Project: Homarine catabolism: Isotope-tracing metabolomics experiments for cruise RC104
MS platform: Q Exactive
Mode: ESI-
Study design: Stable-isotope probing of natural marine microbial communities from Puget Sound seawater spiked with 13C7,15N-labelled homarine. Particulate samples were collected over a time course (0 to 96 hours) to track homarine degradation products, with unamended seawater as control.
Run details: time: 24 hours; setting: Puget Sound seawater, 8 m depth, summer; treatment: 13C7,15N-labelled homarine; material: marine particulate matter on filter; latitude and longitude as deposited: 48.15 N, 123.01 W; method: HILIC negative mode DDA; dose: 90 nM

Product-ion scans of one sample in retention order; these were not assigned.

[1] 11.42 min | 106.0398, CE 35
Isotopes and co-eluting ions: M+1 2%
Mass & Intensity \\
106.0398 & 10000 \\
79.0289 & 62 \\
65.0133 & 1393 \\
64.0180 & 1105 \\
59.9953 & 138 \\

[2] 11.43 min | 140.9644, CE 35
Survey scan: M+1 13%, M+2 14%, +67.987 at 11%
Mass & Intensity \\
74.9926 & 10000 \\
63.9612 & 594 \\

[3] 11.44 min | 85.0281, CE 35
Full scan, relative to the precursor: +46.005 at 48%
Mass & Intensity \\
85.0282 & 10000 \\
68.9549 & 1463 \\
50.0205 & 700 \\

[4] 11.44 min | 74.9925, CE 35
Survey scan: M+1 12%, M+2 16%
Mass & Intensity \\
74.9925 & 10000 \\

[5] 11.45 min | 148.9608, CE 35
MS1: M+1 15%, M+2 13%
Mass & Intensity \\
148.9609 & 10000 \\
75.9934 & 186 \\
74.9926 & 5278 \\

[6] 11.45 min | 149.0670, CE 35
Mass & Intensity \\
106.0398 & 307 \\
75.9933 & 312 \\
74.9926 & 10000 \\

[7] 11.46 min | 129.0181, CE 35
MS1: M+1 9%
Mass & Intensity \\
129.0183 & 718 \\
85.0282 & 10000 \\
79.9562 & 341 \\

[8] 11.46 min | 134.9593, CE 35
Mass & Intensity \\
134.9594 & 10000 \\
132.9832 & 341 \\
116.9488 & 255 \\
94.9791 & 208 \\
76.9900 & 623 \\
74.9925 & 638 \\
65.0131 & 254 \\

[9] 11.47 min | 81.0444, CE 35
Mass & Intensity \\
81.0445 & 10000 \\
65.0132 & 1614 \\
64.0181 & 368 \\

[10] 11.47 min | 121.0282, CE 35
Mass & Intensity \\
121.0284 & 10000 \\
93.0333 & 3691 \\
80.0640 & 593 \\
79.0927 & 667 \\
79.0290 & 707 \\
78.9201 & 674 \\
65.9973 & 1771 \\

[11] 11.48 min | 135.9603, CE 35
Mass & Intensity \\
135.9601 & 10000 \\
120.0069 & 942 \\
119.9456 & 960 \\
108.9087 & 1008 \\
106.0397 & 1170 \\
102.8579 & 1073 \\
96.0317 & 1638 \\
94.0719 & 988 \\
61.0255 & 1038 \\

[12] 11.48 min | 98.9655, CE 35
Mass & Intensity \\
82.9527 & 10000 \\
78.9656 & 9535 \\
75.0351 & 7295 \\

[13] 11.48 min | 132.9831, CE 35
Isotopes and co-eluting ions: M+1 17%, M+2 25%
Mass & Intensity \\
132.9832 & 10000 \\
115.0211 & 54 \\
106.0399 & 87 \\
93.0001 & 451 \\
91.0289 & 132 \\
74.9926 & 808 \\
65.0132 & 107 \\

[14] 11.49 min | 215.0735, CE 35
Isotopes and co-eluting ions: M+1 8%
Mass & Intensity \\
215.0736 & 10000 \\
196.9240 & 520 \\
192.9511 & 247 \\
188.9535 & 166 \\
174.9402 & 356 \\
171.0192 & 96 \\
159.0109 & 289 \\
158.0073 & 164 \\
149.1156 & 1461 \\
148.9610 & 1310 \\
147.1000 & 745 \\
144.0079 & 425 \\
143.9998 & 461 \\
142.9965 & 344 \\
139.0418 & 197 \\
138.0387 & 230 \\
132.9831 & 247 \\
93.0527 & 379 \\
92.0494 & 294 \\
79.9561 & 104 \\
74.9926 & 180 \\
66.9648 & 2357 \\
65.9570 & 1195 \\
64.9691 & 94 \\

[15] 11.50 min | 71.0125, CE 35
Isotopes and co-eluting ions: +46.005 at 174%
Mass & Intensity \\
71.0126 & 10000 \\
69.2852 & 320 \\
56.7024 & 266 \\
55.0108 & 251 \\
53.5278 & 230 \\
51.9376 & 270 \\
51.1739 & 276 \\

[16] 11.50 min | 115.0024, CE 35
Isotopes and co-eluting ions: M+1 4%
Mass & Intensity \\
115.0024 & 816 \\
74.9925 & 640 \\
71.0126 & 10000 \\

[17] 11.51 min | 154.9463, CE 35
Mass & Intensity \\
154.9464 & 10000 \\
136.9566 & 96 \\
132.9832 & 165 \\
92.0493 & 1519 \\
79.9799 & 169 \\
78.9722 & 119 \\

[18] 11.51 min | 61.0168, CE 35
Mass & Intensity \\
60.9919 & 10000 \\

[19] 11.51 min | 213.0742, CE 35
Mass & Intensity \\
213.0779 & 10000 \\
194.9268 & 122 \\
157.0153 & 210 \\
156.0115 & 163 \\
149.1155 & 1215 \\
148.1122 & 180 \\
147.0999 & 750 \\
146.0965 & 98 \\
142.0041 & 425 \\
141.0005 & 354 \\
137.0463 & 170 \\
136.0427 & 278 \\
94.0366 & 69 \\
93.0527 & 360 \\
92.0493 & 326 \\
66.9649 & 70 \\
65.9684 & 149 \\
64.9690 & 2080 \\
63.9612 & 927 \\

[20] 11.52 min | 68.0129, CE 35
Mass & Intensity \\
68.0129 & 10000 \\
65.9974 & 306 \\
61.3654 & 115 \\
58.2815 & 116 \\
51.6121 & 123 \\
50.0024 & 3157 \\

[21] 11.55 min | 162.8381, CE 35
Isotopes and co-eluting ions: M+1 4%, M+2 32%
Mass & Intensity \\
145.0497 & 1279 \\
136.0503 & 2893 \\
135.0442 & 866 \\
122.9664 & 1068 \\
121.0508 & 10000 \\
121.0396 & 1406 \\
120.0558 & 1119 \\
115.9201 & 579 \\
95.0604 & 716 \\
94.0787 & 697 \\
85.0283 & 1401 \\
82.0398 & 2321 \\
81.0445 & 851 \\
74.9925 & 1536 \\
65.0132 & 994 \\
61.9948 & 575 \\
56.9946 & 1304 \\

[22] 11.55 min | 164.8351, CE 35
Mass & Intensity \\
149.0086 & 331 \\
121.0283 & 10000 \\
90.9701 & 560 \\

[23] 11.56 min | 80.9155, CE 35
Mass & Intensity \\
80.9156 & 10000 \\
65.0132 & 370 \\
64.0180 & 145 \\

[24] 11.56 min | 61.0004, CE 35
Mass & Intensity \\
60.9919 & 10000 \\

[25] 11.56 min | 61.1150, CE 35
Mass & Intensity \\
60.9919 & 10000 \\

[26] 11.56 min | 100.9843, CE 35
Mass & Intensity \\
74.9926 & 10000 \\
64.0814 & 981 \\
60.9919 & 1549 \\
58.0285 & 2037 \\
57.0333 & 2146 \\
56.9945 & 4142 \\

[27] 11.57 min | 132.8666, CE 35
Mass & Intensity \\
132.8668 & 10000 \\
106.0398 & 203 \\
93.0000 & 748 \\
91.0288 & 169 \\
74.9925 & 1550 \\
74.9896 & 211 \\
65.0132 & 108 \\

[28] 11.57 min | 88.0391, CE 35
Mass & Intensity \\
88.0391 & 10000 \\
82.6712 & 340 \\
81.7604 & 305 \\
78.6495 & 304 \\
76.5515 & 341 \\
75.5292 & 377 \\
75.4875 & 380 \\
75.4566 & 324 \\
63.6756 & 339 \\
51.6063 & 324 \\

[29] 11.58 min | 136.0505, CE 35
Mass & Intensity \\
136.0506 & 10000 \\
112.0263 & 2546 \\
109.0396 & 3389 \\
101.8862 & 2497 \\
89.0200 & 3040 \\
77.9641 & 2623 \\
63.9612 & 2856 \\
52.0247 & 2301 \\

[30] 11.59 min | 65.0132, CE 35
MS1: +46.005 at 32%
Mass & Intensity \\
65.0133 & 10000 \\
64.9883 & 94 \\
64.9689 & 143 \\
64.0054 & 129 \\

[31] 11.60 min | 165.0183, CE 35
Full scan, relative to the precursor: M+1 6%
Mass & Intensity \\
165.0187 & 1205 \\
149.0085 & 378 \\
121.0284 & 10000 \\
90.9701 & 572 \\

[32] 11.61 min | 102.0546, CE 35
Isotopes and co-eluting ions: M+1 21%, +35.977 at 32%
Mass & Intensity \\
102.0549 & 10000 \\
79.9817 & 930 \\
74.9925 & 788 \\
73.0283 & 5488 \\

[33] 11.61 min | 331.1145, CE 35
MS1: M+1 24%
Mass & Intensity \\
304.9369 & 3362 \\
304.9192 & 4243 \\
287.1251 & 3201 \\
269.1146 & 8716 \\
264.9281 & 3538 \\
243.1348 & 4768 \\
239.1032 & 5605 \\
225.1241 & 5815 \\
211.1082 & 5234 \\
210.1000 & 2793 \\
197.0925 & 5215 \\
193.0978 & 3457 \\
181.0974 & 3235 \\
175.0864 & 2106 \\
163.0867 & 5889 \\
153.1024 & 4321 \\
135.0916 & 4988 \\
123.0916 & 4878 \\
88.0391 & 2603 \\
78.9176 & 3972 \\
75.0075 & 10000 \\
73.0282 & 3936 \\
70.0649 & 1978 \\

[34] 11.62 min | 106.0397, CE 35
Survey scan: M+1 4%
Mass & Intensity \\
106.0398 & 10000 \\
103.9188 & 78 \\
96.0427 & 63 \\
79.0289 & 136 \\
75.9396 & 62 \\
67.9971 & 64 \\
65.0133 & 1224 \\
64.0180 & 1092 \\
59.9952 & 229 \\
53.0635 & 75 \\

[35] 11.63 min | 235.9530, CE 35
Mass & Intensity \\
219.0977 & 858 \\
215.7797 & 646 \\
192.1154 & 725 \\
178.0945 & 915 \\
177.0910 & 761 \\
164.1656 & 599 \\
109.0016 & 635 \\
107.8455 & 674 \\
74.9926 & 905 \\
61.9871 & 10000 \\
51.9793 & 563 \\

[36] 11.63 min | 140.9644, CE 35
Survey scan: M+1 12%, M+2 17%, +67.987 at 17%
Mass & Intensity \\
74.9926 & 10000 \\
63.9613 & 428 \\

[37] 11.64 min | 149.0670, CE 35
Mass & Intensity \\
75.9934 & 344 \\
74.9925 & 10000 \\

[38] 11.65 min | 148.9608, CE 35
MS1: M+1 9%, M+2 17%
Mass & Intensity \\
148.9609 & 10000 \\
74.9925 & 6187 \\

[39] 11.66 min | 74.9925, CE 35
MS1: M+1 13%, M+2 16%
Mass & Intensity \\
74.9925 & 10000 \\

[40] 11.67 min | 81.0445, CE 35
Mass & Intensity \\
81.0446 & 10000 \\
65.0133 & 1727 \\
64.0181 & 429 \\
